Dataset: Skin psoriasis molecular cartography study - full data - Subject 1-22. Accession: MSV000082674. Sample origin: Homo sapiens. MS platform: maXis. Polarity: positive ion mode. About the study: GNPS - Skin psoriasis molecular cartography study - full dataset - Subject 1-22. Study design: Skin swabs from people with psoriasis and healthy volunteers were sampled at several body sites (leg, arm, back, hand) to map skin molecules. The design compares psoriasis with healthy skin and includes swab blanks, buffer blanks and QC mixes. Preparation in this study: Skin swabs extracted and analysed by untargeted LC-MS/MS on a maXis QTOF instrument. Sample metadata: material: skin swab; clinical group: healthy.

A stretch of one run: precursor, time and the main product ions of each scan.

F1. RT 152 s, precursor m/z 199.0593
#m/z (Th)	Abund
112.0853	122
140.0486	724
141.0472	291
155.0663	404
156.9866	129
163.0707	155
171.1792	40
173.0752	179
174.9686	112
179.8986	122
181.0504	205
181.0879	146
182.9046	116
199.0557	999

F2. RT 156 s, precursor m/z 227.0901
#m/z (Th)	Abund
75.0433	45
119.0838	36
122.0694	64
123.0371	57
123.0746	12
155.0710	161
155.1007	67
155.8200	15
156.0727	34
165.0635	51
167.0732	46
168.0661	45
173.0837	63
180.1084	53
181.0525	168
182.0418	35
195.0240	75
197.1172	40
206.9936	56
209.0751	65
210.0821	68
227.0883	999

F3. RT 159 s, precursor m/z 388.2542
#m/z (Th)	Abund
85.0646	127
109.0292	135
129.1025	80
133.0884	150
135.1155	146
149.0288	91
169.1211	83
182.1029	85
207.1368	377
221.0732	125
225.1592	161
239.1666	144
293.0836	157
342.2402	102
348.0866	135
353.1865	80
358.9995	138
370.1258	78
371.2320	999
372.2411	176
373.2291	197
388.2588	741

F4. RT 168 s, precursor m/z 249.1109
#m/z (Th)	Abund
91.0509	51
143.0797	48
151.1091	57
169.0667	57
170.0596	64
172.9959	82
175.0951	74
189.0873	108
197.0388	61
198.0631	73
201.0533	69
213.1099	69
221.1083	56
233.0773	40
249.1081	999

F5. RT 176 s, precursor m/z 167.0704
#m/z (Th)	Abund
107.0821	130
124.0831	81
167.0694	999

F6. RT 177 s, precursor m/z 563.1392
#m/z (Th)	Abund
117.0655	179
167.0661	249
178.1159	179
195.0929	230
198.0746	130
248.0671	179
248.1324	179
271.1259	135
279.1184	276
281.1668	195
309.0562	168
319.1205	230
321.1312	176
323.1537	208
337.1059	176
345.2322	160
365.0758	390
367.1783	200
393.0371	141
417.1533	130
503.3186	154
563.1391	999

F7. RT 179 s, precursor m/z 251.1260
#m/z (Th)	Abund
107.0819	201
124.1231	187
175.1099	170
187.1374	153
191.0771	96
209.1265	88
223.0099	192
228.9936	159
251.1259	999

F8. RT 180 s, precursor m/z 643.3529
#m/z (Th)	Abund
181.0497	114
193.0050	74
208.0484	66
209.0888	76
225.0748	47
225.1596	72
275.0784	40
281.1671	40
285.1323	40
355.0983	75
369.2280	62
383.1875	40
389.0930	52
399.1213	77
409.1740	65
469.1456	59
493.2653	67
511.9711	72
519.7143	41
595.2682	54
613.2466	54
643.3550	999

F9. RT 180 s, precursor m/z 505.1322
#m/z (Th)	Abund
125.0562	93
125.1008	149
177.1618	82
213.1898	91
251.1298	76
258.1457	61
265.1292	69
268.1574	67
277.1359	101
281.1289	102
291.0431	130
301.1192	78
307.1492	78
309.1125	108
333.0954	151
339.1203	67
341.0560	86
354.0313	114
379.1729	75
425.1230	63
488.0210	80
505.1365	999

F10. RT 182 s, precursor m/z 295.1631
#m/z (Th)	Abund
107.0489	76
121.0419	60
125.0929	70
139.0519	38
140.1199	49
145.1026	66
154.0913	40
161.1135	43
167.1189	48
181.0528	81
193.0781	46
197.0617	53
215.1325	53
237.0858	37
238.0980	93
251.1635	60
261.1253	65
277.0669	46
277.1842	49
279.1402	161
283.1692	60
295.1618	999

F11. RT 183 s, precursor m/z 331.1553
#m/z (Th)	Abund
123.0798	350
138.0606	360
151.0771	630
161.0568	388
167.0659	568
175.0676	275
181.0444	999
189.0821	265
195.1194	331
199.0682	284
201.0159	270
237.0879	483
238.1010	331
253.0599	464
253.0961	365
253.1710	350
255.0951	270
266.0922	312
284.1022	374
287.1273	682
313.1341	810
317.0470	265

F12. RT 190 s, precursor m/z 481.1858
#m/z (Th)	Abund
104.0458	142
137.0572	999
138.0633	278
141.0521	167
151.0366	158
173.0692	180
181.0461	240
183.1351	154
197.0947	136
202.1114	207
239.0635	251
253.0803	178
258.1226	165
265.0800	136
285.1115	356
285.2278	154
297.1111	703
298.1159	154
325.0888	140
422.1718	180
433.1676	254
479.2124	209

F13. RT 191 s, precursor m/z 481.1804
#m/z (Th)	Abund
137.0589	999
151.0407	179
179.0727	94
201.0463	79
206.0714	96
209.0988	86
214.1635	89
239.0488	106
249.1090	74
254.0993	102
257.0843	74
259.0929	137
265.0788	94
273.1113	119
281.0574	91
283.1038	76
286.1228	77
297.1073	148
313.0851	99
315.1200	88
433.1610	288
465.1646	130

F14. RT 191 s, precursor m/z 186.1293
#m/z (Th)	Abund
75.0270	189
85.0651	166
103.0552	121
107.0577	148
114.0966	179
131.0816	126
143.0652	113
160.9696	126
163.1173	999
186.1301	687

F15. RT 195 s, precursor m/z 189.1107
#m/z (Th)	Abund
83.0869	105
97.1012	116
101.0588	89
125.0998	137
130.0349	32
133.0643	107
147.0408	78
153.0950	93
156.0914	56
171.0964	137
175.0342	170
189.1137	999

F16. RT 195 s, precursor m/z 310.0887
#m/z (Th)	Abund
97.0257	270
116.9892	316
152.0616	243
163.1119	362
167.0679	999
175.1097	215
179.0256	243
194.0691	353
194.1051	339
202.0891	252
207.0145	321
212.0741	238
217.1056	298
223.0929	307
237.0993	504
248.0981	270
291.1099	421
291.1632	293
291.1923	330
292.1034	238
296.0551	243
308.1514	692

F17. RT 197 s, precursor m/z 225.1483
#m/z (Th)	Abund
99.0448	263
116.9202	64
125.0899	123
149.0938	602
162.8148	117
167.1491	269
171.1126	70
179.0684	316
181.0791	339
207.1002	532
207.1408	999

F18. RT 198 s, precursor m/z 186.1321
#m/z (Th)	Abund
95.0832	134
117.0770	151
125.0613	154
145.0999	142
146.1062	115
163.1134	999
164.1180	249
164.9684	100
181.1231	528
181.9517	159
186.1293	657

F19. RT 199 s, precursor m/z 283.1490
#m/z (Th)	Abund
100.9765	57
107.0507	57
110.0692	50
121.0588	20
126.1346	70
128.0752	64
148.0804	78
187.1121	51
191.1037	21
191.1402	41
205.1207	36
209.0765	53
243.0116	63
245.1545	48
246.0863	19
246.8922	14
247.1298	41
265.1440	35
267.1190	43
268.0753	60
281.1783	84
283.1504	999

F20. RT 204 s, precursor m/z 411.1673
#m/z (Th)	Abund
112.1100	999
138.0606	205
181.0501	299
190.9968	263
206.0480	193
208.1403	240
224.0655	189
247.1341	244
261.0882	212
272.0711	279
273.0669	189
294.2192	252
325.1584	220
333.9985	256
345.1439	197
363.1755	212
364.1866	401
395.2610	260
409.0891	189
409.1883	224
409.2149	543
409.2503	260

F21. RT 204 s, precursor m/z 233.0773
#m/z (Th)	Abund
86.0975	91
186.9576	17
195.1092	39
217.1121	36
217.1597	25
233.0766	999

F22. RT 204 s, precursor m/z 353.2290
#m/z (Th)	Abund
107.0540	60
135.1116	83
165.0805	100
230.1376	45
235.0965	51
241.1429	46
246.1192	56
257.0350	73
281.1485	56
291.1594	43
293.1736	53
317.1782	43
329.0691	42
335.2110	66
337.2011	83
351.1320	117
351.1779	285
351.2165	116
353.2256	999

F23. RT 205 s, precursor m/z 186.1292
#m/z (Th)	Abund
93.0381	282
95.0822	257
107.0534	439
117.9789	262
123.1165	358
145.1055	227
162.0071	282
163.1117	999
163.9373	323
164.1140	686
167.1039	187
169.0788	91
181.1226	818
186.1277	873

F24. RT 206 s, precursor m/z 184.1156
#m/z (Th)	Abund
115.0557	166
141.9725	166
144.0892	166
153.0569	181
156.1383	51
157.1390	140
161.1020	315
163.1103	360
179.1127	357
184.1154	999

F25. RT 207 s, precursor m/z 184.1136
#m/z (Th)	Abund
109.0675	107
125.0776	23
137.0989	25
142.9677	114
155.0652	93
159.9645	74
160.9778	91
161.0981	419
162.0927	40
163.1161	148
178.9813	128
184.1142	999

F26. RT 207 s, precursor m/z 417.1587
#m/z (Th)	Abund
115.0383	167
137.0623	131
145.0281	152
159.1180	133
167.0677	999
181.0522	277
184.0974	116
190.1309	103
192.0331	156
209.0780	118
209.1093	101
215.0602	137
225.1076	129
233.0769	191
247.1360	131
262.0913	154
337.0746	105
337.1101	105
343.1637	131
355.0264	99
379.2155	133
417.1573	748

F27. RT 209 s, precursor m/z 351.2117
#m/z (Th)	Abund
101.0508	106
163.1138	95
167.1025	95
173.1344	71
180.0607	99
200.0983	80
210.0592	45
227.1418	62
242.1888	97
257.0991	66
293.1222	62
297.0787	77
303.0552	111
305.0625	72
307.1446	105
333.2020	123
349.1644	180
349.1995	143
351.2155	999

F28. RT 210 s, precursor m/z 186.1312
#m/z (Th)	Abund
99.0607	137
101.0218	134
107.0790	111
113.0292	142
125.0636	57
127.0886	94
153.0917	106
161.0943	109
163.1129	999
169.1234	83
180.0205	76
181.1182	153
186.1281	947

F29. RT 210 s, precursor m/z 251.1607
#m/z (Th)	Abund
177.0008	60
177.1424	35
190.9639	149
205.0711	71
207.1407	76
251.1593	999

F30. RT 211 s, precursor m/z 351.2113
#m/z (Th)	Abund
99.0848	39
160.1281	22
167.0686	29
183.0685	38
191.7708	14
195.0976	33
232.0976	18
249.1495	22
257.1993	22
260.0565	20
270.0887	20
289.1140	21
291.2011	19
293.1689	51
305.1261	19
311.9937	31
323.0878	18
333.2004	35
334.2106	20
338.1130	23
349.1960	23
351.2132	999

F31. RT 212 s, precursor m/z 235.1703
#m/z (Th)	Abund
86.0982	999
169.0546	461
179.1008	342
210.9554	412
213.0617	140
217.1604	280
218.1482	468

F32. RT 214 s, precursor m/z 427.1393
#m/z (Th)	Abund
95.0470	74
135.0804	72
143.1054	91
167.0609	74
181.0494	150
181.1207	76
189.0447	58
192.1038	92
229.9874	68
232.0667	74
237.1497	65
255.9012	72
336.0184	73
355.1164	93
375.1545	62
387.0347	58
409.2553	102
422.1789	77
424.2008	58
425.1212	68
425.2526	103
427.1372	999

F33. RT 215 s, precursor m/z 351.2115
#m/z (Th)	Abund
109.0652	62
138.0606	32
178.0592	41
191.0701	25
223.0747	26
230.0563	27
231.0718	26
235.0944	49
249.1046	32
251.1270	40
255.0890	44
282.0778	29
291.1123	31
293.1430	52
310.2080	22
321.0694	47
333.1628	67
333.2000	37
341.0855	42
349.1713	51
349.2070	95
351.2139	999

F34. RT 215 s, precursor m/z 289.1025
#m/z (Th)	Abund
103.0514	225
115.0819	102
133.1035	115
155.0349	177
227.1284	153
227.1621	134
233.0942	96
237.9518	64
247.0309	147
249.1484	201
250.1464	174
253.1049	96
255.1618	142
269.1834	139
271.1256	257
272.0909	147
273.1285	118
273.1631	134
286.7652	107
287.1142	54
287.1435	102
289.1068	999

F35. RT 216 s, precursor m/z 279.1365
#m/z (Th)	Abund
91.0529	380
97.0666	505
105.0754	329
149.0260	324
157.0973	346
163.0667	335
175.1047	369
177.0634	346
181.0871	431
193.0814	369
197.0819	272
199.0655	329
211.0713	999
221.1121	301
223.1509	170
237.0374	250
237.0872	233
238.0962	358
244.1801	301
249.0932	324
251.0410	165
259.1583	340

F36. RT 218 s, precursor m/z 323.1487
#m/z (Th)	Abund
97.1002	524
149.0951	533
151.0390	832
161.0939	333
165.0849	400
226.0798	458
231.1530	358
235.1678	416
268.1578	450
303.2354	491
305.1769	999
307.1593	383
307.1908	483
321.1694	216

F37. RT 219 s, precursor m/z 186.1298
#m/z (Th)	Abund
99.0627	117
139.1109	112
142.1615	117
163.1203	523
164.1183	375
171.0634	148
181.1208	346
183.0931	43
186.1271	999

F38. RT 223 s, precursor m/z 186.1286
#m/z (Th)	Abund
85.0277	83
93.0360	109
121.1071	83
125.0406	46
126.0870	57
145.1039	165
145.9774	64
146.1074	79
146.9579	54
163.1144	999
163.9387	131
164.1172	212
167.1116	103
172.8858	61
181.1235	327
182.1281	69
186.1292	625

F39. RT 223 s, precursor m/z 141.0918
#m/z (Th)	Abund
81.0317	262
95.0842	659
105.0334	276
112.9784	322
113.9657	304
115.9805	226
123.0794	295
125.0920	331
141.0925	999

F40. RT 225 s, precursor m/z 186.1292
#m/z (Th)	Abund
99.0623	63
117.0728	44
121.0659	63
143.0925	96
145.1063	92
163.1144	999
164.1132	53
181.1229	301
186.1315	654

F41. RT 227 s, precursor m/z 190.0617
#m/z (Th)	Abund
164.1124	65
172.1424	130
173.1336	121
175.0414	67
176.0490	101
190.0603	999

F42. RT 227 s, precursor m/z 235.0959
#m/z (Th)	Abund
86.0982	321
117.0718	203
128.0639	171
157.0590	168
167.0715	182
173.0602	611
181.1212	252
190.0640	307
191.0662	178
205.0831	685
206.0903	136
211.0608	119
217.0874	555
218.0943	409
235.0937	999

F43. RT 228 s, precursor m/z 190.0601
#m/z (Th)	Abund
88.9570	188
105.0721	62
133.1057	51
167.9759	157
175.0427	150
190.0621	999

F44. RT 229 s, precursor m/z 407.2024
#m/z (Th)	Abund
99.0492	76
121.0709	79
167.0732	224
168.0742	106
178.0140	89
181.1216	83
189.0152	71
205.0891	87
206.0865	85
249.1413	76
251.1266	125
265.0956	97
304.1581	59
310.0862	76
341.1831	60
343.1996	63
371.2327	109
377.1708	72
387.2557	71
405.1859	105
405.2268	249
407.2068	999

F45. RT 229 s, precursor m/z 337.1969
#m/z (Th)	Abund
111.0416	80
143.1000	105
159.1148	135
181.0849	92
183.1013	92
197.1282	22
205.0878	100
234.1247	92
235.1361	90
236.0898	92
267.2011	86
271.1636	78
277.1809	102
279.1482	125
292.0971	100
307.1000	66
314.0438	22
320.1885	92
335.1790	74
335.2136	86
337.1993	999

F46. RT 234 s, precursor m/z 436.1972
#m/z (Th)	Abund
173.0569	616
179.1070	219
181.0528	347
182.0940	429
190.0680	264
205.0829	301
209.0781	228
218.0812	223
225.0726	269
249.0647	283
251.1043	219
265.1089	999
266.1110	556
288.7400	319
291.1891	228
301.1005	310
331.1013	333
371.1385	251
377.2342	223
383.1525	520
401.1704	237
434.2795	351

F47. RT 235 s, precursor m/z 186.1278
#m/z (Th)	Abund
75.0209	44
93.0355	40
117.0770	55
127.0923	75
145.1057	73
155.0728	40
163.0056	54
163.1135	999
164.1047	40
169.1203	41
181.1233	427
186.1305	811

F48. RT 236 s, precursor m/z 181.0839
#m/z (Th)	Abund
135.0858	340
159.9745	285
163.0763	302
164.0770	225
165.0957	289
181.0836	999

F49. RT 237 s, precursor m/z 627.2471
#m/z (Th)	Abund
149.0553	107
151.0382	142
163.0738	156
167.0680	164
177.0540	256
178.0520	98
181.0860	120
191.0637	175
192.0686	89
209.0795	999
210.0857	328
211.0898	87
235.0947	69
295.0901	81
313.1078	82
357.1376	182
385.1287	249
399.1498	76
404.1505	73
417.1537	292
419.1630	76
577.2081	93

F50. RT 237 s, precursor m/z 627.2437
#m/z (Th)	Abund
143.1000	50
161.0579	54
167.0703	161
173.0713	60
177.0533	231
181.0469	128
181.0891	109
191.0689	217
194.0955	57
209.0803	999
210.0862	91
211.0926	68
263.0909	170
310.1416	49
315.1234	52
327.0878	60
327.1233	54
351.2120	50
417.1551	189
418.1708	68
624.0308	123
625.3243	55

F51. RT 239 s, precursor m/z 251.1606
#m/z (Th)	Abund
99.0386	117
170.8451	127
234.0887	79
249.1048	92
251.1586	999

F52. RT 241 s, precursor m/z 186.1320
#m/z (Th)	Abund
127.0829	58
127.0950	102
128.0881	58
145.1048	209
162.1053	67
163.1140	999
164.1149	205
165.1457	46
181.1037	40
181.1233	252
181.9480	45
182.1278	55
186.1311	768

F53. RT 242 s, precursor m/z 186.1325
#m/z (Th)	Abund
100.0685	46
125.0969	70
143.0814	42
145.1109	75
145.1309	49
146.1044	66
146.9637	44
153.0534	48
163.1141	999
167.1490	46
181.1221	442
186.1308	773

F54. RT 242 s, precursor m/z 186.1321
#m/z (Th)	Abund
127.0877	60
145.1098	50
163.1138	999
167.1462	43
181.1237	283
186.1301	626

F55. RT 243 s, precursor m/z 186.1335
#m/z (Th)	Abund
93.0415	51
127.0925	215
145.1043	60
163.1137	999
164.1138	102
165.0664	50
181.1254	675
182.1237	46
186.1297	801

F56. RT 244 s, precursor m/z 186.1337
#m/z (Th)	Abund
99.0818	53
127.0937	130
145.1030	110
163.1142	999
164.1156	199
181.1249	374
182.1236	64
186.1317	973

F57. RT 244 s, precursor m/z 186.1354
#m/z (Th)	Abund
127.0939	72
145.1014	75
163.1150	999
181.1228	229

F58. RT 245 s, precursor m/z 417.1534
#m/z (Th)	Abund
107.0880	155
123.0422	178
123.0818	131
146.0347	161
163.0779	241
165.0534	135
167.0685	278
175.0904	127
181.0505	752
182.0497	127
187.0701	127
191.0700	999
193.0851	143
195.0663	255
203.1074	159
233.1592	137
235.0948	257
263.0906	192
311.1711	133
380.2473	159
381.2191	147
417.1495	566

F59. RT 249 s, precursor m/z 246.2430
#m/z (Th)	Abund
169.0779	23
180.9764	40
185.0514	31
189.1160	21
228.2330	34
229.2378	43
246.2402	999

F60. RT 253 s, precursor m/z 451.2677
#m/z (Th)	Abund
109.0274	92
131.0894	120
151.1188	75
167.0689	67
222.1426	78
225.0656	66
235.0961	82
253.0705	79
257.0822	84
265.1512	65
279.1606	75
292.1581	109
315.0805	76
317.1833	84
333.1984	71
335.1835	355
336.1926	120
377.1923	71
431.2018	83
449.1750	67
449.2534	300
451.2668	999

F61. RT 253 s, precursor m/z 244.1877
#m/z (Th)	Abund
99.0434	174
100.0764	163
198.1854	211
205.0482	185
211.0491	131
215.0883	57
218.7917	77
226.1758	999
227.1801	251

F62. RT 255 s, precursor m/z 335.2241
#m/z (Th)	Abund
95.0860	376
99.0476	191
137.0568	89
167.0612	231
175.1043	185
192.1396	188
221.1206	139
248.0740	122
249.1376	208
263.0780	105
299.1408	76
315.1936	152
316.1792	221
317.2092	102
317.2481	142
333.2012	221
335.2205	999

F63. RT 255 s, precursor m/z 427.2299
#m/z (Th)	Abund
107.0880	97
113.0588	83
127.1070	97
139.0769	86
139.1122	132
155.1040	84
159.1176	91
167.1086	103
174.1321	122
202.1078	129
213.1112	89
227.1692	80
255.0859	94
319.2037	80
332.1053	80
337.1690	80
388.1421	81
389.2280	83
391.2443	127
393.2344	129
409.2347	91
427.2288	999
